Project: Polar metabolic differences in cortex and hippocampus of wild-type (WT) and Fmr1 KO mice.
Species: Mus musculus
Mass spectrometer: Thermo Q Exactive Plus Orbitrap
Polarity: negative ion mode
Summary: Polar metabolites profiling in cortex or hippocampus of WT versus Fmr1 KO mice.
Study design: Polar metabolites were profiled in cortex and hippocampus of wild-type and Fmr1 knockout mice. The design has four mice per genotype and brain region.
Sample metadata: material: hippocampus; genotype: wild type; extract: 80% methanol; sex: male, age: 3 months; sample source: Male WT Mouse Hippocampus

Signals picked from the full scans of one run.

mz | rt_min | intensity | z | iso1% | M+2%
412.032 | 8.32 | 3.0e4 | - | - | -
653.140 | 8.32 | 7.5e4 | - | - | -
292.059 | 8.34 | 2.4e5 | 1 | 8 | 4
99.044 | 8.34 | 1.9e5 | - | - | -
505.106 | 8.34 | 1.1e5 | 1 | 15 | 13
145.004 | 8.34 | 1.0e5 | - | - | -
270.077 | 8.34 | 1.0e5 | - | - | -
156.066 | 8.34 | 9.9e4 | - | - | -
102.018 | 8.34 | 9.4e4 | - | - | -
204.051 | 8.34 | 9.4e4 | - | - | -
423.095 | 8.34 | 7.9e4 | - | - | -
196.028 | 8.34 | 7.0e4 | - | - | -
250.145 | 8.34 | 5.8e4 | - | - | -
417.061 | 8.34 | 4.7e4 | - | - | -
241.012 | 8.34 | 3.2e4 | - | - | -
213.143 | 8.34 | 3.1e4 | - | - | -
522.088 | 8.35 | 1.6e5 | 1 | 25 | -
254.034 | 8.35 | 4.0e4 | - | - | -
438.116 | 8.35 | 3.0e4 | - | - | -
123.961 | 8.37 | 2.9e5 | - | - | -
165.018 | 8.37 | 2.1e5 | - | - | -
253.002 | 8.37 | 2.1e5 | - | - | -
182.045 | 8.37 | 1.6e5 | - | - | -
787.118 | 8.37 | 1.5e5 | - | - | -
145.069 | 8.37 | 1.3e5 | - | - | -
374.053 | 8.37 | 1.2e5 | - | - | -
113.034 | 8.37 | 1.2e5 | - | - | -
234.991 | 8.37 | 1.1e5 | - | - | -
82.028 | 8.37 | 1.1e5 | - | - | -
596.085 | 8.37 | 6.5e4 | - | - | -
366.139 | 8.37 | 5.4e4 | - | - | -
281.045 | 8.37 | 5.3e4 | - | - | -
292.046 | 8.37 | 4.5e4 | - | - | -
373.057 | 8.37 | 3.5e4 | - | - | -
277.046 | 8.37 | 3.1e4 | - | - | -
630.121 | 8.37 | 1.3e5 | 1 | 27 | -
356.976 | 8.37 | 5.7e4 | - | - | -
319.048 | 8.37 | 3.9e4 | - | - | -
345.064 | 8.37 | 2.9e4 | - | - | -
71.012 | 8.39 | 2.9e5 | - | - | -
145.068 | 8.39 | 2.5e5 | - | - | -
189.003 | 8.39 | 1.9e5 | - | - | -
357.027 | 8.39 | 9.7e4 | - | - | -
289.002 | 8.39 | 3.4e4 | - | - | -
375.037 | 8.41 | 3.2e5 | 1 | 12 | -
379.069 | 8.41 | 2.9e5 | 1 | 22 | -
127.005 | 8.41 | 2.1e5 | - | - | -
874.096 | 8.41 | 1.2e5 | - | - | -
367.052 | 8.41 | 1.2e5 | - | - | -
390.048 | 8.41 | 9.2e4 | - | - | -
365.036 | 8.41 | 8.8e4 | - | - | -
362.050 | 8.41 | 7.2e4 | - | - | -
270.216 | 8.41 | 4.7e4 | - | - | -
317.285 | 8.41 | 4.5e4 | - | - | -
470.061 | 8.41 | 4.5e4 | - | - | -
393.014 | 8.41 | 3.5e4 | - | - | -
521.034 | 8.42 | 8.6e4 | - | - | -
278.998 | 8.44 | 3.0e5 | - | - | -
80.964 | 8.44 | 2.1e5 | - | - | -
335.095 | 8.44 | 6.8e4 | - | - | -
111.019 | 8.44 | 6.2e4 | - | - | -
243.062 | 8.44 | 6.1e4 | - | - | -
257.176 | 8.44 | 4.2e4 | - | - | -
385.063 | 8.44 | 4.2e4 | - | - | -
425.053 | 8.44 | 3.8e4 | - | - | -
174.948 | 8.46 | 2.7e5 | - | - | -
174.999 | 8.46 | 2.2e5 | - | - | -
175.008 | 8.46 | 1.9e5 | - | - | -
302.035 | 8.46 | 1.7e5 | - | - | -
185.117 | 8.46 | 6.6e4 | - | - | -
304.980 | 8.46 | 4.3e4 | - | - | -
273.042 | 8.46 | 4.1e4 | - | - | -
301.967 | 8.46 | 3.7e4 | - | - | -
378.072 | 8.47 | 7.4e4 | - | - | -
411.983 | 8.47 | 5.3e4 | - | - | -
376.031 | 8.47 | 5.1e4 | - | - | -
81.952 | 8.48 | 3.2e5 | - | - | -
749.082 | 8.48 | 2.8e5 | - | - | -
201.021 | 8.48 | 2.2e5 | - | - | -
150.022 | 8.48 | 1.9e5 | - | - | -
437.020 | 8.48 | 1.2e5 | - | - | -
373.022 | 8.48 | 5.4e4 | - | - | -
371.083 | 8.48 | 5.2e4 | - | - | -
683.120 | 8.48 | 5.1e4 | - | - | -
396.018 | 8.48 | 4.8e4 | - | - | -
550.067 | 8.48 | 4.1e4 | - | - | -
436.023 | 8.48 | 3.4e4 | - | - | -
668.056 | 8.49 | 4.2e4 | - | - | -
418.026 | 8.49 | 3.7e4 | - | - | -
549.062 | 8.49 | 3.6e4 | - | - | -
398.002 | 8.49 | 3.4e4 | - | - | -
116.070 | 8.51 | 2.7e5 | - | - | -
167.996 | 8.51 | 2.5e5 | - | - | -
178.031 | 8.51 | 1.3e5 | - | - | -
396.006 | 8.51 | 1.3e5 | - | - | -
543.042 | 8.51 | 1.1e5 | 1 | 12 | 21
250.020 | 8.51 | 9.1e4 | - | - | -
213.185 | 8.51 | 7.5e4 | - | - | -
262.087 | 8.51 | 4.9e4 | - | - | -
376.004 | 8.51 | 4.5e4 | - | - | -
351.076 | 8.53 | 1.8e5 | - | - | -
127.002 | 8.53 | 1.6e5 | - | - | -
163.999 | 8.53 | 1.4e5 | - | - | -
286.978 | 8.53 | 1.1e5 | - | - | -
483.106 | 8.53 | 1.0e5 | 1 | 51 | -
278.002 | 8.53 | 9.2e4 | - | - | -
83.012 | 8.53 | 9.1e4 | - | - | -
502.050 | 8.53 | 5.9e4 | - | - | -
220.146 | 8.53 | 5.4e4 | - | - | -
350.114 | 8.53 | 5.4e4 | - | - | -
272.008 | 8.53 | 5.2e4 | - | - | -
447.024 | 8.53 | 4.9e4 | - | - | -
270.992 | 8.53 | 4.5e4 | - | - | -
306.134 | 8.53 | 4.4e4 | - | - | -
556.106 | 8.54 | 6.9e4 | - | - | -
557.104 | 8.54 | 5.8e4 | - | - | -
681.121 | 8.54 | 4.7e4 | - | - | -
121.039 | 8.55 | 2.5e5 | - | - | -
131.034 | 8.55 | 2.2e5 | - | - | -
90.008 | 8.55 | 1.6e5 | - | - | -
322.021 | 8.55 | 1.1e5 | - | - | -
375.002 | 8.55 | 7.9e4 | - | - | -
273.000 | 8.55 | 6.2e4 | - | - | -
304.061 | 8.55 | 4.9e4 | - | - | -
305.905 | 8.56 | 4.4e4 | - | - | -
124.051 | 8.58 | 2.8e5 | - | - | -
243.062 | 8.58 | 6.9e4 | - | - | -
264.109 | 8.58 | 6.3e4 | - | - | -
241.181 | 8.58 | 5.5e4 | - | - | -
423.030 | 8.58 | 5.1e4 | - | - | -
393.048 | 8.58 | 4.9e4 | - | - | -
260.089 | 8.58 | 4.5e4 | - | - | -
682.118 | 8.58 | 9.2e4 | - | - | -
431.122 | 8.58 | 3.1e4 | - | - | -
163.986 | 8.60 | 8.5e4 | - | - | -
210.088 | 8.60 | 7.9e4 | - | - | -
306.042 | 8.60 | 5.5e4 | - | - | -
438.022 | 8.60 | 5.3e4 | - | - | -
390.036 | 8.60 | 4.0e4 | - | - | -
310.078 | 8.60 | 3.5e4 | - | - | -
306.048 | 8.61 | 3.9e4 | - | - | -
114.055 | 8.63 | 8.8e4 | - | - | -
115.039 | 8.63 | 7.2e4 | - | - | -
129.540 | 8.63 | 7.0e4 | - | - | -
159.102 | 8.63 | 6.6e4 | - | - | -
341.109 | 8.63 | 6.1e4 | - | - | -
589.093 | 8.63 | 4.2e4 | - | - | -
306.091 | 8.63 | 1.7e5 | 1 | 12 | -
431.060 | 8.63 | 3.4e4 | - | - | -
289.069 | 8.63 | 3.0e4 | - | - | -
71.012 | 8.65 | 3.2e5 | - | - | -
391.033 | 8.65 | 1.3e5 | - | - | -
129.054 | 8.65 | 1.2e5 | - | - | -
293.043 | 8.65 | 1.0e5 | - | - | -
100.039 | 8.65 | 5.9e4 | - | - | -
221.154 | 8.65 | 4.9e4 | - | - | -
233.191 | 8.65 | 4.3e4 | - | - | -
321.130 | 8.65 | 4.0e4 | - | - | -
413.081 | 8.65 | 3.7e4 | - | - | -
328.047 | 8.65 | 3.3e4 | - | - | -
309.076 | 8.65 | 1.8e5 | - | - | -
358.058 | 8.65 | 1.1e5 | - | - | -
357.063 | 8.65 | 3.0e4 | - | - | -
146.038 | 8.67 | 2.6e5 | - | - | -
95.979 | 8.67 | 1.4e5 | - | - | -
179.988 | 8.67 | 1.2e5 | - | - | -
143.045 | 8.67 | 7.8e4 | - | - | -
321.037 | 8.68 | 1.4e5 | - | - | -
306.053 | 8.68 | 7.5e4 | - | - | -
306.105 | 8.68 | 4.5e4 | - | - | -
383.103 | 8.68 | 3.2e4 | - | - | -
490.094 | 8.68 | 3.1e4 | - | - | -
101.059 | 8.70 | 1.2e5 | - | - | -
614.158 | 8.70 | 1.2e5 | 1 | 45 | -
146.102 | 8.70 | 1.1e5 | - | - | -
146.024 | 8.70 | 1.0e5 | - | - | -
176.040 | 8.70 | 9.1e4 | - | - | -
453.073 | 8.70 | 8.6e4 | - | - | -
76.519 | 8.70 | 8.4e4 | - | - | -
557.081 | 8.70 | 8.3e4 | - | - | -
482.121 | 8.70 | 6.6e4 | - | - | -
293.030 | 8.70 | 5.4e4 | - | - | -
382.100 | 8.72 | 2.1e5 | - | - | -
299.056 | 8.72 | 1.8e5 | - | - | -
70.028 | 8.72 | 1.7e5 | - | - | -
254.078 | 8.72 | 1.5e5 | 1 | 14 | -
307.114 | 8.72 | 1.1e5 | 1 | 9 | -
228.064 | 8.72 | 8.3e4 | - | - | -
397.129 | 8.72 | 5.8e4 | - | - | -
495.101 | 8.72 | 4.5e4 | - | - | -
613.160 | 8.72 | 5.1e4 | - | - | -
288.066 | 8.74 | 2.5e5 | - | - | -
147.042 | 8.74 | 2.4e5 | - | - | -
95.960 | 8.74 | 1.2e5 | - | - | -
145.987 | 8.74 | 1.1e5 | - | - | -
97.149 | 8.74 | 1.0e5 | - | - | -
165.040 | 8.74 | 8.4e4 | - | - | -
339.063 | 8.74 | 8.1e4 | - | - | -
152.011 | 8.74 | 7.5e4 | - | - | -
228.098 | 8.74 | 7.1e4 | - | - | -
295.003 | 8.74 | 5.5e4 | - | - | -
331.046 | 8.74 | 4.2e4 | - | - | -
401.015 | 8.74 | 4.1e4 | - | - | -
310.962 | 8.74 | 3.7e4 | - | - | -
489.143 | 8.75 | 6.0e4 | - | - | -
177.047 | 8.77 | 2.9e5 | - | - | -
130.055 | 8.77 | 1.7e5 | - | - | -
168.042 | 8.77 | 1.4e5 | - | - | -
273.092 | 8.77 | 1.1e5 | - | - | -
460.025 | 8.77 | 4.3e4 | - | - | -
423.011 | 8.77 | 4.0e4 | - | - | -
390.081 | 8.77 | 4.6e4 | - | - | -
481.101 | 8.77 | 3.0e4 | - | - | -
122.984 | 8.79 | 2.0e5 | - | - | -
328.058 | 8.79 | 1.6e5 | - | - | -
145.987 | 8.79 | 1.2e5 | - | - | -
503.108 | 8.79 | 5.9e4 | - | - | -
96.992 | 8.81 | 2.7e5 | - | - | -
329.112 | 8.81 | 1.5e5 | - | - | -
521.133 | 8.81 | 1.2e5 | 1 | 34 | -
84.044 | 8.81 | 8.9e4 | - | - | -
468.129 | 8.81 | 4.7e4 | - | - | -
294.052 | 8.81 | 4.6e4 | - | - | -
573.020 | 8.81 | 3.4e4 | - | - | -
357.107 | 8.82 | 9.6e4 | - | - | -
71.012 | 8.84 | 3.0e5 | - | - | -
186.025 | 8.84 | 2.1e5 | - | - | -
132.054 | 8.84 | 1.9e5 | - | - | -
315.081 | 8.84 | 1.6e5 | 1 | 14 | -
290.968 | 8.84 | 9.1e4 | - | - | -
459.140 | 8.84 | 4.4e4 | - | - | -
532.155 | 8.84 | 5.3e4 | - | - | -
664.191 | 8.84 | 4.2e4 | 1 | 34 | -
115.039 | 8.86 | 8.8e4 | - | - | -
130.038 | 8.86 | 8.5e4 | - | - | -
96.008 | 8.86 | 8.0e4 | - | - | -
220.178 | 8.86 | 6.2e4 | - | - | -
498.043 | 8.86 | 5.3e4 | - | - | -
349.019 | 8.86 | 3.7e4 | - | - | -
411.078 | 8.87 | 3.7e4 | - | - | -
343.076 | 8.88 | 1.9e5 | - | - | -
343.064 | 8.88 | 1.1e5 | - | - | -
335.129 | 8.88 | 6.0e4 | - | - | -
278.528 | 8.88 | 5.4e4 | - | - | -
299.056 | 8.88 | 4.8e4 | - | - | -
315.069 | 8.89 | 8.0e4 | - | - | -
196.022 | 8.91 | 3.3e5 | - | - | -
113.042 | 8.91 | 1.5e5 | - | - | -
279.232 | 8.91 | 6.6e4 | - | - | -
286.061 | 8.91 | 6.5e4 | - | - | -
397.115 | 8.91 | 6.3e4 | - | - | -
330.064 | 8.91 | 5.8e4 | - | - | -
372.056 | 8.91 | 4.4e4 | - | - | -
405.044 | 8.91 | 3.7e4 | - | - | -
250.093 | 8.91 | 5.4e4 | - | - | -
413.081 | 8.91 | 4.0e4 | - | - | -
387.045 | 8.91 | 3.0e4 | - | - | -
371.071 | 8.93 | 2.9e5 | 1 | 12 | -
131.081 | 8.93 | 2.8e5 | - | - | -
101.059 | 8.93 | 1.4e5 | - | - | -
166.028 | 8.93 | 1.4e5 | - | - | -
478.090 | 8.93 | 1.1e5 | - | - | -
335.003 | 8.93 | 1.0e5 | - | - | -
97.149 | 8.93 | 8.4e4 | - | - | -
308.015 | 8.93 | 3.9e4 | - | - | -
271.049 | 8.93 | 3.8e4 | - | - | -
399.119 | 8.93 | 3.4e4 | - | - | -
537.098 | 8.94 | 3.5e4 | - | - | -
635.157 | 8.94 | 2.9e4 | - | - | -
146.039 | 8.96 | 3.3e5 | - | - | -
132.034 | 8.96 | 1.6e5 | - | - | -
343.091 | 8.96 | 8.5e4 | - | - | -
354.027 | 8.96 | 5.9e4 | - | - | -
240.112 | 8.96 | 5.9e4 | - | - | -
247.093 | 8.96 | 5.4e4 | - | - | -
595.044 | 8.96 | 5.1e4 | 1 | 23 | 13
480.183 | 8.96 | 4.6e4 | - | - | -
362.989 | 8.96 | 3.3e4 | - | - | -
662.149 | 8.96 | 1.4e5 | 1 | 26 | -
337.078 | 8.96 | 4.5e4 | 1 | 15 | -
160.060 | 8.98 | 3.2e5 | - | - | -
129.055 | 8.98 | 1.1e5 | - | - | -
80.964 | 8.98 | 8.9e4 | - | - | -
90.043 | 8.98 | 5.5e4 | - | - | -
536.139 | 8.98 | 4.9e4 | - | - | -
580.047 | 8.98 | 4.2e4 | - | - | -
278.529 | 8.98 | 4.1e4 | - | - | -
362.999 | 8.98 | 3.8e4 | - | - | -
558.019 | 8.98 | 4.3e4 | - | - | -
558.028 | 8.98 | 3.9e4 | - | - | -
174.053 | 9.00 | 3.1e5 | - | - | -
247.039 | 9.00 | 1.8e5 | - | - | -
301.065 | 9.00 | 1.3e5 | 1 | 19 | -
334.126 | 9.00 | 1.3e5 | - | - | -
634.153 | 9.00 | 1.3e5 | - | - | -
536.096 | 9.00 | 1.2e5 | - | - | -
404.060 | 9.00 | 1.1e5 | 1 | 14 | -
145.050 | 9.00 | 1.1e5 | - | - | -
132.078 | 9.00 | 7.1e4 | - | - | -
329.048 | 9.00 | 4.9e4 | - | - | -
231.016 | 9.01 | 5.6e4 | - | - | -
272.054 | 9.01 | 3.8e4 | - | - | -
129.091 | 9.03 | 3.2e5 | - | - | -
174.065 | 9.03 | 2.5e5 | - | - | -
115.022 | 9.03 | 2.2e5 | - | - | -
114.055 | 9.03 | 1.3e5 | - | - | -
174.013 | 9.03 | 1.2e5 | - | - | -
142.050 | 9.03 | 1.1e5 | - | - | -
498.077 | 9.03 | 6.6e4 | - | - | -
336.999 | 9.03 | 4.5e4 | - | - | -
460.992 | 9.03 | 4.1e4 | - | - | -
370.055 | 9.03 | 3.6e4 | - | - | -
274.112 | 9.03 | 3.2e4 | - | - | -
329.060 | 9.03 | 1.7e5 | - | - | -
623.053 | 9.03 | 4.5e4 | - | - | -
73.028 | 9.05 | 2.4e5 | - | - | -
447.991 | 9.05 | 1.7e5 | 1 | 27 | -
504.078 | 9.05 | 1.3e5 | 1 | 21 | -
212.962 | 9.05 | 8.3e4 | - | - | -
326.961 | 9.05 | 4.1e4 | - | - | -
496.047 | 9.05 | 3.5e4 | - | - | -
459.031 | 9.05 | 6.5e4 | - | - | -
425.992 | 9.05 | 5.8e4 | - | - | -
416.027 | 9.05 | 4.7e4 | - | - | -
462.102 | 9.05 | 3.4e4 | - | - | -
134.033 | 9.07 | 2.0e5 | - | - | -
504.000 | 9.07 | 1.2e5 | 1 | 21 | -
343.020 | 9.07 | 9.4e4 | - | - | -
248.984 | 9.07 | 9.0e4 | - | - | -
77.968 | 9.07 | 7.2e4 | - | - | -
466.002 | 9.07 | 7.2e4 | 1 | 25 | 17
111.019 | 9.07 | 6.9e4 | - | - | -
138.979 | 9.07 | 6.6e4 | - | - | -
853.053 | 9.07 | 6.2e4 | - | - | -
97.149 | 9.07 | 4.6e4 | - | - | -
448.043 | 9.07 | 4.5e4 | - | - | -
213.078 | 9.07 | 4.5e4 | - | - | -
91.027 | 9.07 | 4.2e4 | - | - | -
337.056 | 9.07 | 3.5e4 | - | - | -
236.077 | 9.07 | 3.4e4 | - | - | -
224.023 | 9.08 | 1.6e5 | - | - | -
401.025 | 9.08 | 1.0e5 | - | - | -
306.989 | 9.08 | 6.3e4 | - | - | -
448.004 | 9.08 | 5.4e4 | - | - | -
425.999 | 9.08 | 4.4e4 | - | - | -
308.099 | 9.08 | 3.4e4 | - | - | -
656.042 | 9.08 | 3.4e4 | - | - | -
154.011 | 9.10 | 3.0e5 | - | - | -
445.052 | 9.10 | 2.2e5 | - | - | -
580.122 | 9.10 | 1.9e5 | - | - | -
495.043 | 9.10 | 1.8e5 | - | - | -
126.030 | 9.10 | 8.0e4 | - | - | -
173.967 | 9.10 | 7.8e4 | - | - | -
230.022 | 9.10 | 7.2e4 | - | - | -
195.050 | 9.10 | 5.2e4 | - | - | -
207.955 | 9.10 | 4.9e4 | - | - | -
247.049 | 9.10 | 4.8e4 | - | - | -
504.061 | 9.10 | 4.1e4 | - | - | -
201.113 | 9.10 | 4.1e4 | - | - | -
750.058 | 9.10 | 3.6e4 | - | - | -
304.044 | 9.10 | 5.4e4 | - | - | -
581.028 | 9.10 | 4.1e4 | - | - | -
620.138 | 9.12 | 2.0e5 | 1 | 20 | 9
553.048 | 9.12 | 1.7e5 | 1 | 17 | -
133.026 | 9.12 | 1.2e5 | - | - | -
80.964 | 9.12 | 7.1e4 | - | - | -
322.983 | 9.12 | 5.2e4 | - | - | -
113.023 | 9.12 | 5.0e4 | - | - | -
187.987 | 9.12 | 4.6e4 | - | - | -
494.047 | 9.12 | 3.5e4 | - | - | -
618.085 | 9.12 | 3.4e4 | - | - | -
183.040 | 9.12 | 3.3e4 | - | - | -
241.012 | 9.12 | 3.1e4 | - | - | -
100.039 | 9.12 | 3.0e4 | - | - | -
503.057 | 9.13 | 2.6e5 | - | - | -
287.050 | 9.13 | 2.6e5 | - | - | -
287.037 | 9.13 | 6.8e4 | 1 | 27 | 14
446.056 | 9.13 | 3.0e4 | - | - | -
106.040 | 9.14 | 2.7e5 | - | - | -
547.084 | 9.14 | 1.9e5 | 1 | 21 | -
647.065 | 9.14 | 1.4e5 | - | - | -
341.004 | 9.14 | 1.4e5 | - | - | -
320.987 | 9.14 | 1.2e5 | - | - | -
564.133 | 9.14 | 9.6e4 | - | - | -
270.968 | 9.14 | 7.3e4 | - | - | -
145.086 | 9.14 | 5.7e4 | - | - | -
684.052 | 9.14 | 5.7e4 | - | - | -
384.031 | 9.14 | 5.0e4 | - | - | -
120.055 | 9.14 | 4.4e4 | - | - | -
384.966 | 9.14 | 4.4e4 | - | - | -
581.043 | 9.14 | 4.3e4 | - | - | -
201.016 | 9.14 | 4.2e4 | - | - | -
302.028 | 9.14 | 4.1e4 | - | - | -
581.125 | 9.14 | 4.0e4 | - | - | -
117.054 | 9.14 | 3.6e4 | - | - | -
221.154 | 9.14 | 3.2e4 | - | - | -
125.096 | 9.14 | 3.1e4 | - | - | -
156.065 | 9.14 | 2.9e4 | - | - | -
563.068 | 9.14 | 2.9e4 | - | - | -
177.028 | 9.14 | 2.9e4 | - | - | -
